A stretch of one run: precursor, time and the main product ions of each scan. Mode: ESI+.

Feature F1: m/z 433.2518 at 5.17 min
#ProductMz;height
107.085;11
119.085;100
120.088;10
135.080;36
136.082;4
228.069;5
233.075;4
281.137;18
282.139;6
300.109;7
415.209;35
416.211;9

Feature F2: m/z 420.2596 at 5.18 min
#ProductMz;height
111.043;6
201.112;4
401.216;100
402.221;24
403.222;5

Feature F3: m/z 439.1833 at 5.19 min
#ProductMz;height
209.949;4
238.914;4
289.045;4
370.028;5
396.348;5
418.274;4
437.194;100
439.178;15

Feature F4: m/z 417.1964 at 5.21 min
#ProductMz;height
91.055;20
95.981;14
119.085;98
120.087;33
129.054;13
135.079;39
147.067;16
201.111;17
270.250;12
281.138;12
347.867;18
401.217;100
402.222;38
415.215;36

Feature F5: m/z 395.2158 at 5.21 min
#ProductMz;height
105.034;30
112.051;6
128.952;5
129.056;5
131.979;6
136.980;7
177.091;100
178.093;22
201.112;17
232.838;7
255.152;6
273.167;23
277.018;5
377.195;13

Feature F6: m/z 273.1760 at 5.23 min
#ProductMz;height
101.061;37
111.045;100
112.049;12
121.005;11
129.053;51
155.109;13
183.101;31
185.101;12
192.982;13
201.113;69
202.113;12
217.087;12
226.077;13
235.098;12

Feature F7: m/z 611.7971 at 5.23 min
#ProductMz;height
105.033;8
177.091;31
257.069;10
275.080;14
345.101;9
361.094;11
363.110;7
379.109;16
403.141;7
414.180;100
414.682;53
415.183;10
415.684;9
433.152;6

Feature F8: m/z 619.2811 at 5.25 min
#ProductMz;height
105.034;33
177.090;100
290.045;25
377.067;20
421.657;39
422.167;78
422.671;55
423.168;79
423.665;35
424.167;32
425.164;20
449.122;28
450.134;24
451.132;20

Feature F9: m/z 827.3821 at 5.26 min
#ProductMz;height
105.034;15
141.096;10
177.088;16
395.206;17
396.209;11
415.206;13
417.187;87
418.210;10
433.162;100
434.159;32
435.160;28
437.186;10
439.165;11
580.059;11

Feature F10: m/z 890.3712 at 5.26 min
#ProductMz;height
123.043;10
177.091;17
269.063;11
271.030;16
281.060;14
345.107;10
361.095;19
363.106;15
379.105;31
417.184;17
496.148;100
497.154;37
498.152;21
502.162;11

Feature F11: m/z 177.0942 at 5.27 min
#ProductMz;height
105.033;100
106.036;22
116.974;10
122.924;9
123.044;31
125.001;6
158.961;7
162.991;9
163.133;9

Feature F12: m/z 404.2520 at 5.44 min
#ProductMz;height
107.048;14
109.105;6
135.080;39
145.067;6
173.095;11
188.110;7
191.106;100
193.108;6
237.147;84
238.152;10
267.928;8
323.161;9
337.035;6
341.110;7

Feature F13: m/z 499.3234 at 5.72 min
#ProductMz;height
138.087;72
177.089;100
211.103;56
223.947;56
230.022;61
266.122;58
267.827;61
305.042;58
310.138;86
317.118;67
366.137;61
370.134;61
461.156;61
483.262;56

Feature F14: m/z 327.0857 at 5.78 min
#ProductMz;height
105.067;24
136.006;25
152.061;100
152.080;27
153.067;45
175.020;26
202.073;44
228.093;70
247.871;25
250.256;25
266.881;27
267.267;39
285.276;46
303.286;48

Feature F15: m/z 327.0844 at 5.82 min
#ProductMz;height
133.023;19
138.995;20
145.115;17
152.063;27
153.163;17
168.052;17
169.057;21
201.116;17
213.066;17
219.212;18
233.030;33
251.913;17
285.277;100
286.280;25

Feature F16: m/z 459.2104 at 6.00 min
#ProductMz;height
91.061;59
145.894;41
164.877;36
237.145;23
238.152;41
241.125;41
265.182;100
385.167;36
400.236;34
403.057;34
418.259;32
457.272;36

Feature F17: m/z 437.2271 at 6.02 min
#ProductMz;height
105.032;16
106.035;7
115.075;53
123.041;17
127.020;8
161.133;7
171.113;7
176.967;7
177.090;100
178.093;21
315.178;16
334.900;8
378.198;13
435.286;9

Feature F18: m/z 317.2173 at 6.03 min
#ProductMz;height
105.034;33
149.063;6
177.091;100
178.093;20

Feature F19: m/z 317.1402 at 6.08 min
#ProductMz;height
105.033;23
129.022;20
147.040;9
149.061;10
177.090;100
178.093;17
185.011;15
203.019;11
257.067;56
259.117;18
263.065;11
275.079;19
281.114;10
299.128;12

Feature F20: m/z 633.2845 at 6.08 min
#ProductMz;height
106.036;53
126.065;53
185.006;53
337.108;100
440.168;53
603.259;53
630.380;53
631.304;89

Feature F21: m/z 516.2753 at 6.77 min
#ProductMz;height
105.031;22
123.041;11
177.090;100
178.094;9
186.950;4
205.986;4
282.959;4
377.194;21
377.237;4
378.198;8
435.821;5
450.886;4

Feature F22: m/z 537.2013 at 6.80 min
#ProductMz;height
142.054;82
177.101;79
180.104;100
194.132;71
214.123;50
258.068;68
315.940;68
394.061;68
450.730;68
450.772;79
488.828;75

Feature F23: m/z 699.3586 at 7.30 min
#ProductMz;height
101.059;6
105.032;21
123.044;10
137.103;7
177.091;100
178.093;12
203.120;6
377.196;76
377.250;6
378.198;16
467.789;6
505.242;10
577.295;17
578.309;7

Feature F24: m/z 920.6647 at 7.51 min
#ProductMz;height
259.940;42
299.922;54
339.931;37
341.936;67
431.938;46
451.952;54
454.929;70
515.964;37
565.962;61
625.070;40
677.977;100
789.998;49
791.013;54
920.668;40

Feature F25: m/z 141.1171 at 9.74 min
#ProductMz;height
98.073;10
100.109;5
112.030;5
112.087;40
113.091;5
141.114;100

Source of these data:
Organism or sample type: Homo sapiens
Acquired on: maXis
Material: skin swab
Project: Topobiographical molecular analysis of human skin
